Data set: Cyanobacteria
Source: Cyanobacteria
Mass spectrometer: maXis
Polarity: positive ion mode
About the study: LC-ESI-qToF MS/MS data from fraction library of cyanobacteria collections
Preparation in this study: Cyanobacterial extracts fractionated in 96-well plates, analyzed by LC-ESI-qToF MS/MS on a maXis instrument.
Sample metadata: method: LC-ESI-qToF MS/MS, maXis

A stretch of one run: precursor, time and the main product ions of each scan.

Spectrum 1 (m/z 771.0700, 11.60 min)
strong (>30%): 158.965 226.953 362.927 498.905
medium (5-30%): 108.081 227.958 232.148 294.934 401.935 430.913 495.204 495.576 566.890 634.883 656.197 701.386 702.862 727.318

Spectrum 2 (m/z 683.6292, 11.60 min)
strong (>30%): 150.128 226.951 243.124 248.239 250.177 251.135 430.925 432.434 435.215 442.317 447.911 474.444 558.285 613.336 615.997 680.495 681.406 683.635

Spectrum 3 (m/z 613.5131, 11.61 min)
strong (>30%): 94.065 226.948 285.326 292.193 317.130 327.234 351.904 393.196 397.302 411.050 457.242 547.438 548.439 577.339 610.445 610.627 611.924 613.507

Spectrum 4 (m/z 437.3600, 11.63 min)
strong (>30%): 102.065 107.059 141.127 167.029 179.030 184.889 208.083 225.248 232.976 242.284 252.881 265.968 284.297 369.084 371.151 434.260 435.217 435.750

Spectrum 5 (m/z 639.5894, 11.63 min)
strong (>30%): 90.982 136.111 158.964 226.974 245.061 255.235 265.964 283.264 295.186 307.911 367.194 376.224 401.157 569.316 570.627 573.396 637.410 637.456

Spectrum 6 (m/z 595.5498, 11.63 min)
strong (>30%): 158.962 215.084 226.951 239.243 243.118 245.098 253.074 282.313 320.220 425.178 454.518 456.851 525.282 526.291 555.434 593.360 593.496
medium (5-30%): 527.279

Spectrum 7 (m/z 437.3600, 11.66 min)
strong (>30%): 147.093 165.109 215.259 226.977 242.294 252.875 270.285 284.296 299.107 320.858 352.382 364.261 371.176 381.351 435.156 435.220 435.297 435.333

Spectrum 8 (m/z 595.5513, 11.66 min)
strong (>30%): 119.087 120.986 123.116 183.054 216.923 252.879 320.227 362.924 371.170 375.908 386.216 391.839 461.775 508.998 525.293 547.285 550.596 593.316

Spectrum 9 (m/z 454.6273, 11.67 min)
strong (>30%): 452.518
medium (5-30%): 122.098 226.251 227.259 229.271 230.248 240.271 254.283 255.302 277.132 282.314 293.221 320.867 324.364 350.942 388.009 389.138 436.489

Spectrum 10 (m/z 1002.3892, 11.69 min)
strong (>30%): 226.949 494.566 495.575
medium (5-30%): 158.965 289.174 294.965 337.184 360.881 362.922 460.942 496.576 524.817 537.625 566.883 658.809 702.867 771.116 864.764

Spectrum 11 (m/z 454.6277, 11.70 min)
strong (>30%): 452.520
medium (5-30%): 164.925 180.867 199.225 201.063 226.253 230.248 240.277 254.283 255.289 286.322 311.388 371.163 414.287 421.723 424.871 429.263 437.488

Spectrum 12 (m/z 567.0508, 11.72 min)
strong (>30%): 158.962 226.952 294.938 362.926 430.914
medium (5-30%): 251.213 254.285 265.967 281.104 282.313 364.930 479.267 530.542 563.525 564.413 564.617 565.282 565.328

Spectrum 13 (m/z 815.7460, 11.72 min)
strong (>30%): 134.003 226.951 362.924 425.150 511.916
medium (5-30%): 117.100 190.988 197.975 265.960 266.143 320.866 337.145 441.292 547.362 595.139 609.815 750.520 813.055

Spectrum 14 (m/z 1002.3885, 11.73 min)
strong (>30%): 226.951 494.569 495.569
medium (5-30%): 158.965 269.925 294.945 319.939 362.926 430.913 447.900 475.333 493.563 496.577 634.877 702.858 729.530 770.815 838.840

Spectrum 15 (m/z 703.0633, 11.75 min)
strong (>30%): 158.962 226.952 362.926 430.912
medium (5-30%): 227.958 279.086 283.186 294.942 295.929 348.275 431.913 481.277 498.902 566.894 634.882 700.009 700.583 701.389

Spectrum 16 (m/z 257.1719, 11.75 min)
strong (>30%): 151.097 187.063 188.057 189.087 219.846 223.127 239.149 255.109 255.152

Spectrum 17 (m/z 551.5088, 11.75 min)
strong (>30%): 481.261 492.546 508.546
medium (5-30%): 103.040 108.077 155.068 200.111 257.263 282.313 336.363 361.161 381.150 464.516 485.288 493.546 509.547 510.551 549.440

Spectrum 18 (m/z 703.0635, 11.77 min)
strong (>30%): 158.964 226.952 362.925 430.917
medium (5-30%): 79.064 209.133 265.974 276.126 294.936 337.854 401.937 432.917 498.902 566.889 634.869 672.424 699.999 701.390

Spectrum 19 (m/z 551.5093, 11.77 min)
strong (>30%): 481.257 508.547 509.547
medium (5-30%): 143.056 158.960 226.943 254.283 256.264 282.310 340.363 401.948 482.269 492.550 548.441 548.863 549.333 549.430 551.509

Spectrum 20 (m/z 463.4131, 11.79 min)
strong (>30%): 158.965 226.950
medium (5-30%): 127.057 184.105 227.950 262.856 265.958 327.017 331.023 393.209 393.317 428.714 443.481 452.281 460.807 461.161 461.495 461.764

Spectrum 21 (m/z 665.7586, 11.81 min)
strong (>30%): 129.994 158.963 159.972 226.951 283.266 311.288 362.926 363.925 430.908 471.950 498.918 634.880 646.608 662.577 663.432
medium (5-30%): 150.033 265.966 663.582

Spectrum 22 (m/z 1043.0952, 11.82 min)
strong (>30%): 226.951 362.926 430.914
medium (5-30%): 158.968 243.937 294.936 431.206 432.914 436.968 494.568 511.348 584.402 634.886 702.859 770.853 890.866 906.822 974.799

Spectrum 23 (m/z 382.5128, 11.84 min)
strong (>30%): 129.047 132.132 140.145 158.159 244.998 245.069 261.145 269.300 311.218 313.152 317.909 324.327 339.199 342.214 343.341 380.248 380.329

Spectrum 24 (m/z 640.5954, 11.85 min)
strong (>30%): 118.965 137.112 226.948 226.980 265.957 269.317 337.852 376.200 431.920 445.056 504.258 553.297 598.978 615.338 638.209 638.384 638.600 640.589

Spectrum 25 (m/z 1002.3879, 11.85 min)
strong (>30%): 226.949 494.564 495.567
medium (5-30%): 158.964 273.180 283.055 294.925 362.933 388.862 397.102 430.911 437.196 494.247 496.562 529.044 566.897 731.921 770.860

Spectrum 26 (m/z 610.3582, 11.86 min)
strong (>30%): 355.069
medium (5-30%): 149.043 221.084 240.091 267.001 268.991 299.061 301.058 328.226 356.069 357.067 358.068 371.096 415.035 490.049 576.375 593.149 608.668

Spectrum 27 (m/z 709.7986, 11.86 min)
strong (>30%): 158.960 226.946 440.953 495.265 515.832 580.744 707.470 707.522
medium (5-30%): 193.085 198.979 233.175 262.254 439.185 541.263 644.593 645.396 671.453 706.470

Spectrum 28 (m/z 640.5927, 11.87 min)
strong (>30%): 155.070 158.963 165.013 243.939 294.952 311.295 326.210 362.921 401.936 508.928 569.314 571.502 583.490 599.556 637.537 638.204 638.356 638.691

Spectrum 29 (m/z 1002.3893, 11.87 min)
strong (>30%): 226.949 494.565 495.563
medium (5-30%): 158.961 294.933 320.868 362.929 430.920 456.843 508.578 509.535 509.593 524.817 566.818 621.426 804.826 834.578 922.324

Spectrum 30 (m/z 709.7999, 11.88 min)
strong (>30%): 226.950 440.948 495.267 573.984 583.874 587.408 607.410 639.404 707.459
medium (5-30%): 181.079 300.963 367.165 470.431 551.353 577.215 618.226 642.150 662.440

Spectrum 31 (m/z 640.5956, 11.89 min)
strong (>30%): 129.988 158.963 197.971 221.989 226.188 226.950 234.115 283.264 295.195 408.191 439.223 499.340 569.310 571.883 573.355 594.586 634.860 638.218

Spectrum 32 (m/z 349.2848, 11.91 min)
strong (>30%): 107.966 119.098 161.139 215.226 347.166
medium (5-30%): 121.086 145.958 241.076 249.955 285.974 298.789 347.208 347.257

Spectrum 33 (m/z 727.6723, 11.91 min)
strong (>30%): 158.963 226.954 227.957 430.920 657.370 685.438 725.443 725.600
medium (5-30%): 108.080 301.927 311.255 320.867 339.260 375.196 457.030 642.357 690.990 725.402

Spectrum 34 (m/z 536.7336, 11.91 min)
strong (>30%): 226.953 265.960 284.293 456.316 494.527 495.534 533.576 534.324 534.579
medium (5-30%): 129.987 325.815 401.928 430.960 449.220 489.823 508.545 533.516 535.166

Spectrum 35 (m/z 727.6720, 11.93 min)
strong (>30%): 150.930 169.051 226.949 243.938 265.966 362.925 397.248 488.891 725.433 725.496 725.552 725.756
medium (5-30%): 147.081 175.968 312.268 362.856 524.828 609.522

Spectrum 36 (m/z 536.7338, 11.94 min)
strong (>30%): 265.960 494.527
medium (5-30%): 107.084 129.988 158.967 226.948 254.287 284.298 285.301 291.206 311.299 336.920 401.937 495.282 495.533 496.536 533.573 534.584

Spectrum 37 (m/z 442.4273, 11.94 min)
strong (>30%): 158.967 173.079 226.952 263.084 275.110 295.083 304.984 305.172 316.155 338.269 373.107 377.096 439.468 439.509 440.283 440.379

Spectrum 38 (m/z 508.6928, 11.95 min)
strong (>30%): 256.263 284.296 441.294 492.545 506.559
medium (5-30%): 127.047 149.132 217.225 269.300 340.174 382.407 384.882 393.119 408.048 437.235 439.232 443.303 469.334

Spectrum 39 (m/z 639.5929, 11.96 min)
strong (>30%): 165.019 226.959 309.276 362.923 441.300 569.312 571.423 571.466 572.430 637.295 637.382
medium (5-30%): 158.964 232.969 255.227 258.140 297.161 366.953 573.537

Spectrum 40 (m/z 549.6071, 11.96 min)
strong (>30%): 481.262 482.260 492.546 493.560 494.554 508.541 547.585
medium (5-30%): 140.957 213.014 243.111 243.950 265.886 268.295 430.919 450.504 506.333 509.547 547.348

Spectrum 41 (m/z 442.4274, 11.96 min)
strong (>30%): 155.070 189.010 205.137 236.989 240.105 265.964 273.216 307.020 315.153 377.153 402.288 428.239 439.248 439.515 440.497 442.428

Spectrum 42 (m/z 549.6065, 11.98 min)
strong (>30%): 282.312 481.258 492.548 508.542
medium (5-30%): 226.952 228.231 256.263 282.011 296.952 303.142 339.903 348.381 380.240 465.257 471.405 472.905 493.563 547.594

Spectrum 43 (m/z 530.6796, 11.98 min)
strong (>30%): 226.953 294.933 296.322 341.356 527.556 528.548
medium (5-30%): 120.983 123.116 158.965 236.211 293.977 326.937 327.009 430.916 491.301 504.678 526.580 527.278

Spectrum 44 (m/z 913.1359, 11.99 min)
strong (>30%): 494.565 495.567
medium (5-30%): 200.950 216.922 226.949 265.963 268.967 301.133 337.863 397.867 496.572 498.903 531.074 554.457 571.424 638.904 708.941 910.578

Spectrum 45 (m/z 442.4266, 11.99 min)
strong (>30%): 129.054 129.985 132.987 135.002 142.057 161.129 173.084 226.944 275.134 287.146 298.181 304.968 315.162 339.312 396.381 399.244 440.250 440.375

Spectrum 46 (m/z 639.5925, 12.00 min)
strong (>30%): 122.096 136.112 150.130 158.967 226.947 265.971 271.123 362.923 430.916 475.198 555.204 569.320 571.434 594.342 596.518 601.607 637.389 639.588

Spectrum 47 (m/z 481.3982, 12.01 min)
strong (>30%): 226.956 238.259 256.756 276.929 297.090 310.346 315.187 329.140 331.313 375.198 411.226 417.142 421.322 441.296 479.244 479.514 479.771 479.885

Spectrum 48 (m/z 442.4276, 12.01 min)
strong (>30%): 124.103 129.980 142.941 158.962 219.952 236.989 254.281 256.944 261.123 301.137 315.164 372.160 375.152 380.396 401.281 439.232 440.285 442.426

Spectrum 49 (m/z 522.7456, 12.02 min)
strong (>30%): 100.076 184.892 210.112 229.894 234.119 255.078 268.292 270.317 272.316 312.324 322.339 335.112 340.356 455.317 464.521 493.279 520.577 521.182

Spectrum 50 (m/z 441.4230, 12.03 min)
strong (>30%): 126.025 225.042 267.150 275.105 315.159 355.234 367.301 371.164 375.256 399.227 404.752 429.052 438.236 438.270 438.507 439.192 439.234 439.504

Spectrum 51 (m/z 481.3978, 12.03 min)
strong (>30%): 210.112 227.266 256.300 283.316 441.302 442.295 479.233 479.449
medium (5-30%): 135.095 204.850 315.074 342.266 388.840 446.282 473.308 478.226 478.512 479.353

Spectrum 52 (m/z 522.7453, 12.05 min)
strong (>30%): 180.209 184.889 226.949 268.299 270.313 271.318 275.105 312.325 333.206 340.353 388.370 388.853 439.155 458.965 503.296 520.314 520.584 521.241

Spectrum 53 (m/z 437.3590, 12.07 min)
strong (>30%): 130.157 165.019 172.118 202.035 242.290 243.941 250.186 300.961 347.803 371.201 391.017 404.240 434.194 434.269 435.225 435.305

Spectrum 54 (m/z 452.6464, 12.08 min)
strong (>30%): 137.133 186.065 189.019 212.235 226.251 228.267 254.284 256.296 318.929 337.268 345.037 369.176 386.861 395.895 440.189 448.742 450.243 450.309

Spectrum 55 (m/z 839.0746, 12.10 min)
strong (>30%): 226.952 566.890
medium (5-30%): 158.961 265.957 294.937 325.065 362.928 430.406 430.913 494.560 498.906 567.888 634.876 635.881 673.870 702.861 771.482 772.501

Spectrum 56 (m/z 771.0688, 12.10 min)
strong (>30%): 158.962 226.950 430.912 498.897
medium (5-30%): 94.065 207.109 261.101 265.957 294.932 325.056 362.924 430.958 566.883 634.880 635.859 687.376 767.568 768.592

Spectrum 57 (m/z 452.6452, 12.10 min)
strong (>30%): 123.116 149.023 215.061 226.252 234.047 242.292 254.284 282.324 301.176 316.186 317.000 324.393 346.970 367.398 372.165 385.228 388.943 449.262

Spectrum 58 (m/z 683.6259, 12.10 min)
strong (>30%): 133.059 158.965 199.096 226.949 312.953 352.888 356.072 396.427 397.192 419.948 430.916 470.147 494.564 544.439 547.163 613.347 666.771 681.377

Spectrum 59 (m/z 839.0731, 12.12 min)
strong (>30%): 226.950 430.916 566.886
medium (5-30%): 158.962 227.959 243.942 294.942 304.188 362.926 431.912 495.573 498.903 634.879 702.865 703.859 770.856 771.501 837.510

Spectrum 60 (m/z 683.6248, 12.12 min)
strong (>30%): 132.083 150.128 226.949 256.964 273.143 359.037 362.912 362.938 381.101 613.340 681.386
medium (5-30%): 362.010 376.365 403.950 597.336 600.347 667.548 681.531

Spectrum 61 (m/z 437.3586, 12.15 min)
strong (>30%): 163.002 184.892 214.219 229.241 242.242 243.293 252.871 259.115 293.212 300.973 304.969 321.133 351.174 369.017 395.354 423.962 434.273 434.370

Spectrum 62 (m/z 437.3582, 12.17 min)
strong (>30%): 149.019 214.260 215.228 260.081 298.978 303.051 304.973 315.105 320.863 369.289 371.149 373.153 434.289 434.757 435.223

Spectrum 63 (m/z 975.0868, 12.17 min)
strong (>30%): 226.951 362.929
medium (5-30%): 129.987 227.963 262.873 265.960 298.009 430.917 469.915 494.568 542.979 567.920 669.488 702.866 770.853 771.864 838.841 907.841

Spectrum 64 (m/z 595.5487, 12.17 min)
strong (>30%): 155.072 158.974 211.112 226.951 230.125 319.226 362.927 430.912 525.294 526.291 527.291 593.510
medium (5-30%): 279.232 340.379 349.183 351.805 547.271 592.384

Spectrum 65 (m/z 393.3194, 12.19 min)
strong (>30%): 129.986 149.017 158.965 215.068 226.949 254.877 325.291 329.113 345.239 354.408 380.449 391.125 391.188

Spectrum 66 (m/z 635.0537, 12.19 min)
strong (>30%): 158.962 226.953 362.930 430.918
medium (5-30%): 170.988 184.893 229.115 256.971 265.960 294.936 313.190 365.118 450.234 498.903 632.443 632.615 633.485 633.495

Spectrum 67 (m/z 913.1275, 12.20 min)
strong (>30%): 494.565 495.570
medium (5-30%): 158.962 174.987 226.956 227.957 242.918 438.286 469.299 469.921 488.843 489.917 556.278 676.856 774.899 795.449 909.604 909.672

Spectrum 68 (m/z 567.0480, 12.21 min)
strong (>30%): 158.964 226.951 362.924 430.913
medium (5-30%): 90.984 140.090 226.987 228.964 266.248 282.316 294.938 428.947 431.924 480.733 513.188 564.603 565.331 565.363

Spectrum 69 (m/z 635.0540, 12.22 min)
strong (>30%): 158.964 226.950 362.927 430.915
medium (5-30%): 234.184 235.128 284.264 294.939 297.088 385.194 431.917 498.902 520.575 563.858 569.314 570.311 633.419 633.497

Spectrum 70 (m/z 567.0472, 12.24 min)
strong (>30%): 158.962 226.951 294.939 362.923 430.915
medium (5-30%): 240.276 268.297 295.937 301.145 363.930 431.919 432.914 498.910 520.577 536.529 551.561 564.612 565.361

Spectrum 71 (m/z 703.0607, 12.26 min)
strong (>30%): 158.965 226.951 362.928 430.915
medium (5-30%): 150.134 158.991 226.986 294.939 297.092 347.230 498.904 566.890 569.316 633.511 634.878 699.021 701.397 701.536

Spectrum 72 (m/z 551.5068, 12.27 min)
strong (>30%): 268.302 481.257 492.551 508.545
medium (5-30%): 228.232 230.216 254.143 257.268 280.922 381.152 493.547 495.566 509.563 540.492 548.573 549.474 549.517 549.588

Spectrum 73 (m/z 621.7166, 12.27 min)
strong (>30%): 129.992 149.126 160.969 226.951 227.144 228.962 239.128 265.959 283.328 296.331 301.098 340.369 362.929 469.937 520.578 567.360 619.398 619.525

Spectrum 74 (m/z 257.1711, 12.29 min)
strong (>30%): 215.147 237.110
